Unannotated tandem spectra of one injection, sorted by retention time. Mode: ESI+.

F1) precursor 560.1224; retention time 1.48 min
- Vs, above 60% of base peak: 560.121
- S, 25-60%: 254.033, 282.023, 300.036
- M, 5-25%: 149.059, 202.016, 210.044, 224.020, 238.027, 256.044, 264.023, 265.018, 273.031, 283.028, 284.034, 286.018, 337.109, 362.189, 401.213, 403.070, 442.042, 466.731

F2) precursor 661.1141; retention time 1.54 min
- Vs, above 60% of base peak: 453.063
- S, 25-60%: 264.017, 282.030, 454.064
- M, 5-25%: 162.054, 208.062, 220.029, 236.032, 238.037, 246.006, 256.049, 283.030, 300.040, 312.025, 337.106, 343.130, 427.113, 446.070, 455.073, 471.061, 472.063, 622.028

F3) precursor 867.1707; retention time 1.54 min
- Vs, above 60% of base peak: 282.025, 453.059
- S, 25-60%: 264.015, 454.064, 471.069, 660.112, 661.116
- M, 5-25%: 230.028, 246.002, 273.016, 301.003, 351.038, 456.060, 462.100, 469.060, 470.982, 472.066, 475.057, 539.997, 556.517, 661.000, 662.141

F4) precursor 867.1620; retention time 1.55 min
- Vs, above 60% of base peak: 453.059
- S, 25-60%: 282.031, 471.082, 660.114, 661.122
- M, 5-25%: 220.029, 238.039, 252.021, 264.015, 283.032, 300.038, 389.950, 408.494, 452.899, 454.066, 472.076, 472.461, 475.054, 557.085, 659.991, 662.115, 664.154

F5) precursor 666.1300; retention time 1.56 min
- Vs, above 60% of base peak: 622.030
- S, 25-60%: 252.023
- M, 5-25%: 337.106, 403.062, 453.052, 459.084, 477.995, 540.002, 557.986, 623.025
- W, below 5%: 415.969, 507.830, 521.930, 558.024

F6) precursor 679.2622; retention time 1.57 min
- Vs, above 60% of base peak: 365.134
- S, 25-60%: 337.105
- M, 5-25%: 338.108, 366.139, 472.038

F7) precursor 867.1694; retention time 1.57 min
- Vs, above 60% of base peak: 282.029, 453.060
- S, 25-60%: 264.019, 454.070, 471.076, 660.111
- M, 5-25%: 138.056, 220.025, 239.105, 246.005, 254.035, 256.034, 283.907, 300.040, 407.979, 475.089, 491.008, 494.082, 534.938, 591.975, 661.115, 707.006

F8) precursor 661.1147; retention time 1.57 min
- Vs, above 60% of base peak: 453.059
- S, 25-60%: 282.028
- M, 5-25%: 190.015, 199.991, 208.061, 220.029, 238.039, 246.914, 252.028, 256.048, 264.016, 284.028, 333.105, 337.104, 439.065, 454.069, 471.030, 471.075, 472.075, 509.020, 562.035, 622.034

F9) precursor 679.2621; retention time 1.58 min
- Vs, above 60% of base peak: 337.105, 365.136
- S, 25-60%: 366.142
- M, 5-25%: 338.106, 472.040
- W, below 5%: 469.026, 475.032, 545.506

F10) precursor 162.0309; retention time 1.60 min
- Vs, above 60% of base peak: 105.032, 134.058, 144.043
- S, 25-60%: 116.050
- M, 5-25%: 84.962, 97.964, 113.963, 117.054, 117.979, 120.055, 139.987

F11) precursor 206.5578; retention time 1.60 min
- Vs, above 60% of base peak: 162.055
- M, 5-25%: 144.044, 190.051
- W, below 5%: 163.057

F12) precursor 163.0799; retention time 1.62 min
- Vs, above 60% of base peak: 105.033, 116.048, 153.027
- S, 25-60%: 119.981, 120.043, 134.062, 139.988, 144.054, 148.035

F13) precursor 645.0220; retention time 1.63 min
- Vs, above 60% of base peak: 149.061, 337.102
- S, 25-60%: 315.128, 334.104, 346.822, 365.138, 488.170, 489.283, 543.007
- M, 5-25%: 99.041, 184.132, 264.021, 332.141, 390.982, 424.983, 462.019, 481.978, 497.014, 519.456, 527.118, 533.005, 606.984

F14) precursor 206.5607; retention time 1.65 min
- Vs, above 60% of base peak: 162.055
- M, 5-25%: 105.032, 190.045
- W, below 5%: 134.069

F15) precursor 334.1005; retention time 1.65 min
- Vs, above 60% of base peak: 149.060
- M, 5-25%: 105.033, 150.062

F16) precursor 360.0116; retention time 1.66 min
- Vs, above 60% of base peak: 163.077
- M, 5-25%: 105.037, 164.078, 164.990, 212.034, 213.157, 242.146, 325.172, 357.258, 358.009
- W, below 5%: 90.977, 163.031, 171.113, 174.022, 227.928

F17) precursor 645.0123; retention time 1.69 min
- Vs, above 60% of base peak: 645.013
- S, 25-60%: 149.057, 316.131, 337.098
- M, 5-25%: 194.951, 228.016, 267.059, 329.088, 334.101, 339.028, 353.954, 364.018, 392.088, 461.012, 465.933, 472.114, 518.236, 538.020, 540.493, 603.023, 619.980, 641.509

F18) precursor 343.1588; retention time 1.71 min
- Vs, above 60% of base peak: 163.075
- S, 25-60%: 105.033
- M, 5-25%: 164.075, 314.141

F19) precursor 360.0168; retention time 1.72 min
- Vs, above 60% of base peak: 163.075
- M, 5-25%: 82.946, 105.033, 106.991, 121.052, 157.068, 163.034, 165.081, 186.018, 189.043, 204.929, 227.210, 235.119, 272.096, 280.969, 310.021, 315.243, 344.215, 358.150
- W, below 5%: 187.084, 300.899

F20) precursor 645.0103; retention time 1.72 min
- Vs, above 60% of base peak: 337.098
- S, 25-60%: 149.061, 315.115, 645.007
- M, 5-25%: 129.155, 210.892, 290.123, 370.944, 401.852, 415.965, 424.915, 428.947, 498.189, 513.969, 516.551, 520.997, 543.990, 556.832, 559.009, 585.044, 595.487, 641.527

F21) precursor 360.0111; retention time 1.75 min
- Vs, above 60% of base peak: 163.074
- M, 5-25%: 105.038, 121.031, 149.060, 156.079, 163.024, 170.134, 191.023, 214.089, 248.060, 266.016, 270.182, 286.303, 288.080, 325.069, 337.015, 358.220
- W, below 5%: 77.040, 162.053, 229.156, 246.862, 313.016

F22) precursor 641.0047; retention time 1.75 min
- Vs, above 60% of base peak: 337.125, 602.021, 641.003
- S, 25-60%: 134.997, 149.057, 212.118, 274.931, 285.955, 337.009, 357.228, 426.027, 428.099, 435.970, 464.890, 465.560, 479.991, 488.670, 540.865, 562.031, 566.086, 575.180
- M, 5-25%: 179.090

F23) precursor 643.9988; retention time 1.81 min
- Vs, above 60% of base peak: 149.057, 365.150, 602.020, 641.011
- S, 25-60%: 80.953, 167.937, 197.015, 212.978, 215.139, 274.831, 316.126, 330.127, 331.958, 351.993, 395.436, 429.998, 441.104, 457.705, 511.105, 544.867, 556.034, 561.972

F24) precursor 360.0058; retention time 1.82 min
- Vs, above 60% of base peak: 163.073
- M, 5-25%: 86.099, 105.035, 106.037, 107.041, 149.054, 164.080, 182.124, 183.134, 184.071, 186.166, 203.132, 220.097, 224.099, 248.897, 254.024, 263.971, 292.054, 308.118, 335.016, 344.183, 358.189

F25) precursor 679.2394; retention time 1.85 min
- Vs, above 60% of base peak: 365.134
- S, 25-60%: 337.103, 366.139
- M, 5-25%: 338.112, 367.147

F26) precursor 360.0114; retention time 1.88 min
- Vs, above 60% of base peak: 163.075
- M, 5-25%: 105.032, 118.082, 132.098, 163.049, 164.061, 164.077, 201.148, 208.121, 220.952, 236.094, 249.184, 271.921, 272.132, 297.180, 331.112, 341.209, 343.211, 358.142, 358.262

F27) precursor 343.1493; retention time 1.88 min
- Vs, above 60% of base peak: 163.075
- M, 5-25%: 105.034, 106.034, 163.051, 164.074, 201.824, 202.855, 322.101
- W, below 5%: 115.087, 116.982, 125.073, 177.023, 194.060, 195.041, 212.987, 229.138, 274.060

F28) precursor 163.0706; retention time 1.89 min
- Vs, above 60% of base peak: 163.074
- M, 5-25%: 81.033, 81.964, 105.021, 105.029, 117.985, 135.044, 136.034, 138.985, 141.044, 145.102
- W, below 5%: 139.978

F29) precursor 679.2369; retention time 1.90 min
- Vs, above 60% of base peak: 337.105, 365.137
- S, 25-60%: 366.139
- M, 5-25%: 338.111, 365.069

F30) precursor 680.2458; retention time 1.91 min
- Vs, above 60% of base peak: 365.135
- S, 25-60%: 337.105
- M, 5-25%: 338.111, 366.140
- W, below 5%: 367.138

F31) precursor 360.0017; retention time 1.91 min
- Vs, above 60% of base peak: 163.074
- M, 5-25%: 87.019, 98.025, 105.029, 116.004, 129.056, 133.065, 160.994, 161.100, 164.080, 205.015, 215.064, 217.101, 224.141, 234.031, 242.990, 246.986, 253.089, 317.699, 341.234, 344.373, 358.200

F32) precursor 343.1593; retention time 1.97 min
- Vs, above 60% of base peak: 163.075
- M, 5-25%: 105.033, 164.079

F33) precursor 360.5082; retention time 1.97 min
- Vs, above 60% of base peak: 163.075
- M, 5-25%: 105.031, 106.030, 145.048, 149.062, 164.076, 165.058, 186.053, 194.804, 197.124, 203.023, 214.023, 229.119, 258.059, 264.992, 318.932, 321.936, 327.871, 335.208, 337.078, 338.062, 354.870

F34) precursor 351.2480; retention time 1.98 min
- Vs, above 60% of base peak: 206.118
- S, 25-60%: 351.250
- M, 5-25%: 107.051, 128.110, 136.933, 145.136, 149.059, 185.167, 207.070, 207.113, 285.067, 285.102, 315.302, 319.842, 321.940, 331.034, 333.296, 349.004
- W, below 5%: 114.091, 151.085, 158.089, 176.102

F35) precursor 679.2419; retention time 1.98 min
- Vs, above 60% of base peak: 365.135
- S, 25-60%: 337.105
- M, 5-25%: 338.107, 366.138

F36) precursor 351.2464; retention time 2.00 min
- Vs, above 60% of base peak: 206.117
- S, 25-60%: 351.244
- M, 5-25%: 107.049, 128.108, 149.060, 207.119, 277.196, 333.224
- W, below 5%: 310.860

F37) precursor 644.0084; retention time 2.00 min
- Vs, above 60% of base peak: 644.012
- M, 5-25%: 149.061, 201.130, 330.163, 425.908, 528.243, 602.029, 603.026, 641.013, 641.232, 641.506
- W, below 5%: 105.036, 163.072, 179.007, 208.960, 232.927, 279.129, 280.935, 315.122, 341.944, 582.018, 587.047

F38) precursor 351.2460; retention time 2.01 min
- Vs, above 60% of base peak: 206.117
- S, 25-60%: 351.247
- M, 5-25%: 128.106, 185.162, 207.122

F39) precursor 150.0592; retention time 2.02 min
- Vs, above 60% of base peak: 105.033
- S, 25-60%: 150.063
- M, 5-25%: 98.999, 110.015, 132.008, 146.036

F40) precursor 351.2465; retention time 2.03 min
- Vs, above 60% of base peak: 206.117
- S, 25-60%: 351.245
- M, 5-25%: 128.107, 149.061, 207.120

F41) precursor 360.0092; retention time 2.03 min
- Vs, above 60% of base peak: 163.074
- M, 5-25%: 90.070, 105.034, 124.089, 149.056, 150.062, 163.038, 164.079, 169.130, 179.011, 201.044, 226.115, 249.060, 255.234, 267.045, 271.938, 275.041, 288.084, 289.089, 309.905, 331.111, 340.684

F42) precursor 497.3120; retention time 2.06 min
- Vs, above 60% of base peak: 497.310
- M, 5-25%: 91.056, 98.103, 112.103, 138.067, 139.878, 143.117, 147.043, 149.057, 204.099, 251.953, 301.013, 317.328, 337.101, 338.101, 353.279, 359.009, 362.231, 377.252, 416.778, 487.121, 495.203

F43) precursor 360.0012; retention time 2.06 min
- Vs, above 60% of base peak: 163.075
- S, 25-60%: 105.034
- M, 5-25%: 86.099, 96.054, 149.063, 150.060, 163.032, 164.076, 169.134, 206.111, 211.013, 245.121, 246.919, 256.897, 259.086, 285.138, 287.888, 314.031, 319.151, 338.853, 339.010, 348.099

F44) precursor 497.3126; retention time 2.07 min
- Vs, above 60% of base peak: 497.315
- M, 5-25%: 98.095, 155.112, 161.986, 169.135, 172.078, 179.010, 215.012, 233.032, 348.226, 362.235, 377.260, 378.240, 403.000, 417.085, 437.134, 438.846, 441.085, 467.065, 476.215, 493.191, 494.781

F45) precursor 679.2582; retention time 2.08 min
- Vs, above 60% of base peak: 337.104, 365.137
- M, 5-25%: 338.105, 366.144
- W, below 5%: 219.023, 366.077, 366.889, 530.946

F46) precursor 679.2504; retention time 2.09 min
- Vs, above 60% of base peak: 365.136
- S, 25-60%: 337.103
- M, 5-25%: 338.106, 366.140

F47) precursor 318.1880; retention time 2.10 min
- Vs, above 60% of base peak: 149.058, 150.061, 318.191
- M, 5-25%: 85.027, 98.069, 105.032, 132.094, 143.113, 149.015, 151.072, 157.083, 168.082, 233.080, 259.105, 281.213
- W, below 5%: 159.113, 219.051, 219.137, 227.121, 238.065, 241.002, 316.276

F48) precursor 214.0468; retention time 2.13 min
- Vs, above 60% of base peak: 214.048
- M, 5-25%: 128.069, 135.078, 158.999, 169.012, 191.036
- W, below 5%: 143.997, 174.144

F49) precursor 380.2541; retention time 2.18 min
- Vs, above 60% of base peak: 236.126, 380.254
- S, 25-60%: 137.060
- M, 5-25%: 107.069, 123.084, 128.106, 149.067, 152.083, 177.019, 200.135, 202.193, 235.138, 237.128, 241.037, 243.071, 284.066, 312.096, 332.139, 373.216, 378.338
- W, below 5%: 116.028, 317.989

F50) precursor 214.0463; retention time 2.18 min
- Vs, above 60% of base peak: 214.045
- M, 5-25%: 85.065, 105.033, 115.041, 125.984, 144.000, 176.035, 177.111, 185.018, 195.021, 205.025, 209.058

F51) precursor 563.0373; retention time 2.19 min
- Vs, above 60% of base peak: 293.013
- M, 5-25%: 170.069, 197.017, 241.066, 250.112, 264.983, 271.040, 294.021, 295.005, 311.021, 323.079, 337.017, 337.111, 341.132, 344.999, 363.006, 426.088, 427.951, 429.021, 430.995, 520.061, 553.240

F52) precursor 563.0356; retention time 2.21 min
- Vs, above 60% of base peak: 293.014
- M, 5-25%: 92.047, 156.011, 169.204, 294.012, 311.020, 320.067, 321.020, 326.987, 353.188, 363.001, 421.052, 430.186, 438.460, 462.495, 469.907, 471.159, 497.950, 560.124, 561.339
- W, below 5%: 445.366, 473.134

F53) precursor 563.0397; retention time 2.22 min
- Vs, above 60% of base peak: 293.015
- M, 5-25%: 74.892, 196.057, 220.034, 238.012, 238.043, 267.143, 271.025, 279.076, 294.015, 294.734, 334.053, 337.104, 360.021, 365.132, 397.039, 424.980, 457.125, 459.221, 466.956, 500.572, 521.396

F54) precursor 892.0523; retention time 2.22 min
- Vs, above 60% of base peak: 622.028
- S, 25-60%: 271.031
- M, 5-25%: 156.012, 272.031, 540.011, 623.034
- W, below 5%: 393.964, 558.024

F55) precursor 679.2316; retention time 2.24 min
- Vs, above 60% of base peak: 365.135
- S, 25-60%: 337.104, 366.139
- M, 5-25%: 338.107

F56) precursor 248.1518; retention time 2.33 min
- Vs, above 60% of base peak: 225.091, 248.152
- S, 25-60%: 155.118, 229.202
- M, 5-25%: 84.081, 112.110, 119.048, 203.224, 210.069, 226.092, 227.146, 240.136
- W, below 5%: 120.054, 129.139, 218.134, 230.203

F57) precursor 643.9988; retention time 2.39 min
- Vs, above 60% of base peak: 644.008
- S, 25-60%: 149.059
- M, 5-25%: 245.001, 255.054, 269.035, 274.969, 292.919, 315.122, 401.092, 421.051, 437.999, 457.986, 462.917, 540.005, 565.209, 603.022
- W, below 5%: 286.070, 318.184, 391.193, 459.092, 474.071, 475.102

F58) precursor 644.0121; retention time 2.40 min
- Vs, above 60% of base peak: 644.012
- S, 25-60%: 337.109
- M, 5-25%: 99.081, 104.107, 149.058, 243.937, 263.049, 264.968, 290.872, 320.309, 331.118, 331.151, 334.101, 335.049, 397.934, 427.521, 449.976, 545.983, 602.021, 618.743, 622.019, 641.008

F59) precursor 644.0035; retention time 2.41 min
- Vs, above 60% of base peak: 644.013
- S, 25-60%: 149.060
- M, 5-25%: 150.057, 156.076, 167.086, 225.253, 315.124, 337.112, 383.093, 385.004, 385.078, 395.710, 408.903, 415.968, 432.739, 452.128, 529.185, 562.113, 574.689, 602.029, 607.943, 642.500

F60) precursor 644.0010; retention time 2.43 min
- Vs, above 60% of base peak: 644.007
- M, 5-25%: 123.998, 131.049, 175.081, 207.075, 213.133, 223.145, 315.125, 334.103, 337.102, 363.096, 394.961, 398.965, 418.134, 499.244, 507.040, 597.053, 597.819, 602.020, 622.012, 641.011, 641.516

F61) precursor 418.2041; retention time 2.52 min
- Vs, above 60% of base peak: 236.128, 253.154
- S, 25-60%: 123.044, 418.204
- M, 5-25%: 165.056, 236.062, 237.133, 254.159
- W, below 5%: 124.047, 215.024

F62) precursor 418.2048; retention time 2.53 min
- Vs, above 60% of base peak: 236.128, 253.154
- S, 25-60%: 418.204
- M, 5-25%: 86.100, 123.045, 127.151, 140.965, 165.056, 235.113, 235.142, 237.133, 241.163, 253.123, 254.157
- W, below 5%: 198.028, 296.124, 299.186, 370.857, 375.000, 389.719, 416.269

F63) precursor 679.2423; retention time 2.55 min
- Vs, above 60% of base peak: 365.135
- S, 25-60%: 337.105
- M, 5-25%: 337.068, 338.107, 366.139

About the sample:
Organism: Homo sapiens
MS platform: impact
Preparation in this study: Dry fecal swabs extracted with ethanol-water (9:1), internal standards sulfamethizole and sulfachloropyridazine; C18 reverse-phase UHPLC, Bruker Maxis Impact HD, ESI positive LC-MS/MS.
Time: day 12
Method: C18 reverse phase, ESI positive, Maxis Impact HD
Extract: ethanol-water (9:1)
Material: feces
Clinical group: healthy
Title: Malawi Legume Study
